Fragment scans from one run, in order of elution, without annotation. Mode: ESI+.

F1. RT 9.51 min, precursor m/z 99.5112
# mass/charge | INTENSITY
97.010 | 100
88.004 | 47
97.041 | 32
87.002 | 13

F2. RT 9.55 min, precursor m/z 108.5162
# mass/charge | INTENSITY
98.511 | 100
96.515 | 15
87.005 | 12
89.506 | 12
77.502 | 11
97.513 | 11
106.537 | 10
105.029 | 9

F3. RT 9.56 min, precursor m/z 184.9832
# mass/charge | INTENSITY
161.966 | 100
117.977 | 25
184.981 | 19
178.992 | 18
119.968 | 13
122.911 | 13
143.957 | 11
93.957 | 9
133.063 | 9
124.083 | 8
179.958 | 8
145.957 | 8
98.972 | 7
127.973 | 7
139.988 | 7
124.961 | 7
140.994 | 7
161.998 | 7
116.981 | 6
155.968 | 6
166.980 | 6
179.979 | 5

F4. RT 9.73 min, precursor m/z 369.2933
# mass/charge | INTENSITY
369.294 | 100
140.980 | 14
339.221 | 13
263.044 | 11
90.978 | 10
159.009 | 10
270.921 | 8
344.781 | 8
352.187 | 8
322.791 | 8
206.005 | 8
243.934 | 8
242.940 | 7
269.974 | 7
308.889 | 7
309.127 | 7
302.901 | 5
233.809 | 4

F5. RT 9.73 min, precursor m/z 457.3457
# mass/charge | INTENSITY
457.343 | 100
310.867 | 13
413.857 | 12
245.867 | 11
120.002 | 10
248.135 | 10
424.233 | 9
419.219 | 9
285.225 | 9
305.746 | 9
353.126 | 8
416.908 | 8
251.791 | 8
373.057 | 8
436.656 | 8
365.968 | 8
423.258 | 8
455.294 | 7
321.021 | 7
412.743 | 7
327.959 | 7
238.912 | 6
426.285 | 6
80.947 | 5
225.035 | 5
281.241 | 5
395.767 | 5
413.227 | 5

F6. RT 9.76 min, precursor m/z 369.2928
# mass/charge | INTENSITY
369.293 | 100
327.858 | 13
300.945 | 12
225.042 | 11
158.112 | 10
131.928 | 9
240.936 | 9
254.844 | 8
341.880 | 8
242.849 | 8
367.119 | 8
90.975 | 8
125.058 | 7
268.255 | 7
276.921 | 7
284.818 | 7
238.856 | 7
327.885 | 7
277.078 | 6
126.968 | 6
262.875 | 6
367.335 | 6
265.017 | 6
282.876 | 6
308.855 | 6
325.102 | 5
161.006 | 5
230.859 | 4

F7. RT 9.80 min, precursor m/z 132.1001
# mass/charge | INTENSITY
132.100 | 100
86.097 | 96
111.020 | 37
89.012 | 15
123.962 | 12
114.057 | 10
120.013 | 10
97.010 | 8
98.007 | 8
109.019 | 8
111.085 | 7
113.962 | 7
115.962 | 5
122.150 | 5

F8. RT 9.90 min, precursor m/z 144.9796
# mass/charge | INTENSITY
121.965 | 100
144.981 | 73
133.959 | 13
117.955 | 12
131.958 | 12
123.954 | 11
101.986 | 7
116.970 | 7
128.961 | 7
99.042 | 6
98.948 | 6
129.970 | 6

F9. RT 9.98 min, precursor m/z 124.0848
# mass/charge | INTENSITY
124.085 | 100
116.974 | 7
84.958 | 6
82.945 | 5
83.061 | 5
100.027 | 4
122.083 | 4

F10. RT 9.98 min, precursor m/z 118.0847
# mass/charge | INTENSITY
118.084 | 100
98.978 | 5
104.940 | 5
76.932 | 4

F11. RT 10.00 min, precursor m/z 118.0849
# mass/charge | INTENSITY
118.083 | 100
100.075 | 8
76.931 | 7

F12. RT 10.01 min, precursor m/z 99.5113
# mass/charge | INTENSITY
97.009 | 100
88.004 | 18
98.006 | 13
92.948 | 7

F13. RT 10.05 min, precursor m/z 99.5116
# mass/charge | INTENSITY
89.001 | 100
88.003 | 71
78.998 | 44
87.007 | 24
74.934 | 13
97.007 | 13

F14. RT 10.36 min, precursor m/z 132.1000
# mass/charge | INTENSITY
86.096 | 100
132.099 | 94
121.970 | 18
112.018 | 16
120.024 | 13
106.013 | 10
87.101 | 9
88.004 | 9
111.019 | 8
115.960 | 7
122.961 | 6

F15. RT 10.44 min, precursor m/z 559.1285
# mass/charge | INTENSITY
559.129 | 100
374.103 | 10
373.095 | 9
346.785 | 4
371.100 | 4
356.072 | 4
223.055 | 4
372.094 | 3
505.109 | 3
543.744 | 3
225.042 | 3
357.058 | 3
266.994 | 2
301.061 | 2
533.358 | 2
99.984 | 2
297.085 | 2
302.053 | 2
227.037 | 2
344.255 | 2
355.074 | 2
82.028 | 2
355.047 | 2
516.076 | 2
248.998 | 2
301.972 | 2
330.000 | 2
358.814 | 2

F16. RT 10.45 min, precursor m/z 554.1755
# mass/charge | INTENSITY
371.100 | 100
223.059 | 79
355.068 | 70
225.041 | 41
299.056 | 41
372.099 | 39
285.004 | 28
281.051 | 28
207.030 | 27
267.000 | 21
297.078 | 21
301.069 | 19
356.070 | 12
373.094 | 12
190.995 | 10
357.063 | 9
324.981 | 9
266.129 | 9
537.504 | 9
298.080 | 9
486.219 | 9
542.686 | 8
354.759 | 8
300.078 | 8
340.137 | 8
551.636 | 7
446.529 | 7
284.030 | 7

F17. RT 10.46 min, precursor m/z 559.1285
# mass/charge | INTENSITY
559.129 | 100
373.095 | 16
357.069 | 9
371.100 | 9
372.097 | 9
374.096 | 7
223.057 | 7
356.069 | 4
355.066 | 4
285.013 | 4
297.079 | 4
225.049 | 3
224.062 | 3
358.069 | 3
283.046 | 3
301.058 | 3
227.044 | 3
299.087 | 2
556.505 | 2
311.980 | 2
270.971 | 2
207.028 | 2
497.722 | 2
226.025 | 2
187.106 | 2
300.056 | 2
540.197 | 2
169.098 | 2

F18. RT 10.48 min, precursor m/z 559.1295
# mass/charge | INTENSITY
559.129 | 100
299.061 | 11
373.107 | 7
557.016 | 7
358.060 | 6
301.055 | 6
181.093 | 6
357.054 | 5
90.974 | 5
511.740 | 5
149.101 | 5
167.063 | 5
171.002 | 5
89.060 | 4
267.014 | 4
399.759 | 4
227.024 | 4
332.868 | 4
284.994 | 4
300.055 | 4
91.053 | 4
514.993 | 3
81.033 | 3
269.994 | 3
374.098 | 3
557.111 | 3
283.039 | 3
372.110 | 3

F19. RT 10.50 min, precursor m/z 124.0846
# mass/charge | INTENSITY
124.086 | 100
113.965 | 4
115.961 | 4
84.048 | 3
122.038 | 3
116.968 | 2

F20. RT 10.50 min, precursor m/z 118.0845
# mass/charge | INTENSITY
118.085 | 100
76.930 | 7
106.023 | 6
108.016 | 5
85.945 | 4
94.942 | 4
115.962 | 4

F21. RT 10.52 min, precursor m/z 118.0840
# mass/charge | INTENSITY
118.084 | 100
97.949 | 10
94.942 | 8
86.946 | 6
115.960 | 5
104.938 | 4

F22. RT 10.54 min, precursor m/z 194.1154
# mass/charge | INTENSITY
194.115 | 100
170.947 | 23
135.043 | 19
154.975 | 12
121.060 | 10
134.999 | 9
136.038 | 9
152.931 | 9
120.908 | 8
172.977 | 8
189.959 | 8
188.937 | 8
170.011 | 8

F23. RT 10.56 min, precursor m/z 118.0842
# mass/charge | INTENSITY
118.085 | 100
94.943 | 6
97.009 | 6
99.020 | 6
76.931 | 5
100.072 | 4
102.956 | 4
104.939 | 3

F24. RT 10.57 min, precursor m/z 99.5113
# mass/charge | INTENSITY
88.003 | 100
78.999 | 74
97.009 | 62
88.022 | 26
87.003 | 21

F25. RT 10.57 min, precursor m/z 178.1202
# mass/charge | INTENSITY
178.119 | 100
135.927 | 16
137.962 | 8
120.053 | 7
86.058 | 6
119.048 | 6
153.931 | 5
91.052 | 4

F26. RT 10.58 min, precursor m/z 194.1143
# mass/charge | INTENSITY
194.114 | 100
135.042 | 27
154.978 | 17
172.978 | 9
151.092 | 8
185.123 | 8
148.097 | 6
141.954 | 5
174.962 | 5

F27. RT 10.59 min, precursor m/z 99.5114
# mass/charge | INTENSITY
97.010 | 100
98.003 | 38
88.003 | 30
89.005 | 25

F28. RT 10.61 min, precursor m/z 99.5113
# mass/charge | INTENSITY
97.009 | 100
78.999 | 37
89.003 | 28
98.005 | 20
83.997 | 18

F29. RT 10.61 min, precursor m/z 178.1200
# mass/charge | INTENSITY
178.121 | 100
135.921 | 9
119.047 | 6
138.093 | 6
139.115 | 5

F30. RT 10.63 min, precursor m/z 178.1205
# mass/charge | INTENSITY
178.119 | 100
119.046 | 21
153.938 | 16
158.960 | 11
135.922 | 10
146.956 | 7
91.054 | 6
122.904 | 6
137.920 | 5
121.066 | 5

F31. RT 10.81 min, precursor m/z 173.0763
# mass/charge | INTENSITY
173.075 | 100
130.060 | 17
120.977 | 12
154.084 | 10
138.958 | 9

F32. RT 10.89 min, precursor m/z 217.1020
# mass/charge | INTENSITY
217.104 | 100
151.937 | 34
176.947 | 19
192.965 | 14
206.117 | 11
111.118 | 11
146.964 | 11
174.938 | 9
139.985 | 9
133.925 | 8
80.945 | 6
135.918 | 5

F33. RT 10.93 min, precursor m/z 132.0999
# mass/charge | INTENSITY
132.099 | 100
86.097 | 87
111.017 | 29
115.960 | 12
121.964 | 11
100.016 | 9
106.015 | 7
120.015 | 7
119.955 | 6
123.959 | 6
97.006 | 6
98.975 | 5
114.054 | 5

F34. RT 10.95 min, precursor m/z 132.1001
# mass/charge | INTENSITY
132.100 | 100
86.096 | 93
88.002 | 11
120.021 | 9
121.962 | 8
100.008 | 7
78.994 | 5
111.020 | 5

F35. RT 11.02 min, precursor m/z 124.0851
# mass/charge | INTENSITY
124.085 | 100
115.960 | 3
85.040 | 2
80.049 | 2
101.951 | 1

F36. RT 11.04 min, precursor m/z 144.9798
# mass/charge | INTENSITY
121.965 | 100
144.979 | 60
131.964 | 20
116.973 | 18
123.962 | 13
131.945 | 10
100.109 | 9
115.962 | 6

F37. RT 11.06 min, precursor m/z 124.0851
# mass/charge | INTENSITY
124.086 | 100
115.962 | 4
116.963 | 2

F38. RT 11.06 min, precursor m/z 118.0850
# mass/charge | INTENSITY
118.084 | 100
94.944 | 14
76.932 | 12
74.935 | 3

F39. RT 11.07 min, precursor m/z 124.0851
# mass/charge | INTENSITY
124.085 | 100
122.023 | 2
84.045 | 2
115.964 | 1

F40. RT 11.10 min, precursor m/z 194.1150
# mass/charge | INTENSITY
194.117 | 100
135.042 | 29
136.040 | 14
154.926 | 14
163.003 | 14
123.088 | 11
150.985 | 10
152.975 | 8
152.932 | 6
133.928 | 5

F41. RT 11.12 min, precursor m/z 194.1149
# mass/charge | INTENSITY
194.115 | 100
144.936 | 12
135.049 | 11
148.084 | 10
152.931 | 9
116.950 | 8
171.945 | 8
133.075 | 7

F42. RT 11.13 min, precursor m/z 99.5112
# mass/charge | INTENSITY
88.004 | 100
97.006 | 25
95.013 | 20

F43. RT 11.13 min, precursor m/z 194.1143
# mass/charge | INTENSITY
194.115 | 100
151.085 | 11
176.147 | 10
174.906 | 9
135.042 | 9
176.962 | 8
151.047 | 7
149.066 | 7

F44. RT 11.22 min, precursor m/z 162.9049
# mass/charge | INTENSITY
162.906 | 100
114.979 | 10
123.090 | 9
157.988 | 8
116.955 | 7
122.066 | 4

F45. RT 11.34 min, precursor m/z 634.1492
# mass/charge | INTENSITY
634.148 | 100
227.044 | 12
448.114 | 10
300.056 | 10
224.074 | 9
286.996 | 7
225.057 | 7
281.051 | 6
373.096 | 6
357.068 | 6
372.095 | 6
288.013 | 6
359.066 | 6
548.653 | 6
632.498 | 5
588.664 | 5
209.017 | 5
299.077 | 5
398.289 | 5
223.075 | 5
302.077 | 5
210.028 | 4
151.032 | 4
224.034 | 4
569.001 | 4
149.044 | 4
490.213 | 4
208.025 | 4

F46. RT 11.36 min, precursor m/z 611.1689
# mass/charge | INTENSITY
371.097 | 100
285.006 | 64
355.066 | 64
372.099 | 44
223.058 | 35
225.040 | 34
356.069 | 30
266.994 | 19
609.343 | 18
445.114 | 16
207.031 | 16
359.027 | 15
357.061 | 13
299.060 | 13
373.095 | 13
149.042 | 13
167.053 | 13
347.267 | 11
283.036 | 11
297.080 | 11
286.005 | 11
446.135 | 10
429.091 | 10
158.022 | 9
81.069 | 8
148.058 | 8
361.010 | 7
261.927 | 7

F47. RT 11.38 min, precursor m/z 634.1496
# mass/charge | INTENSITY
634.148 | 100
374.100 | 12
301.057 | 9
358.066 | 8
225.065 | 7
372.105 | 7
373.096 | 5
357.067 | 5
375.080 | 4
432.082 | 4
372.052 | 4
361.020 | 3
299.087 | 3
376.108 | 3
220.088 | 3
226.064 | 3
345.848 | 3
431.093 | 3
223.057 | 3
557.790 | 3
371.091 | 3
300.290 | 3
446.115 | 3
449.113 | 3
619.923 | 3
284.054 | 3
191.095 | 3
371.068 | 3

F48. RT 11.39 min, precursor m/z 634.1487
# mass/charge | INTENSITY
634.152 | 100
167.050 | 20
373.086 | 18
357.068 | 17
372.102 | 15
287.001 | 14
538.489 | 14
355.092 | 11
632.425 | 10
267.980 | 9
375.095 | 9
224.071 | 9
104.104 | 8
343.008 | 8
299.074 | 8
590.876 | 8
185.061 | 8
270.969 | 8
356.066 | 8
569.040 | 8
157.119 | 8
266.248 | 7
305.839 | 7
334.970 | 7
581.094 | 7
305.042 | 7
575.641 | 7
225.040 | 7

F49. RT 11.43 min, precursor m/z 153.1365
# mass/charge | INTENSITY
153.135 | 100
135.931 | 7
126.969 | 6
119.960 | 6
113.086 | 4
138.957 | 4

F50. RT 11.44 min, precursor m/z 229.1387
# mass/charge | INTENSITY
229.139 | 100
186.983 | 16
121.972 | 10
184.885 | 10
189.117 | 9
107.060 | 8
163.964 | 7
186.951 | 4

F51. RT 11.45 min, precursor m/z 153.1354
# mass/charge | INTENSITY
153.137 | 100
112.046 | 7
134.931 | 5

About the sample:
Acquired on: maXis
Run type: blank
Project: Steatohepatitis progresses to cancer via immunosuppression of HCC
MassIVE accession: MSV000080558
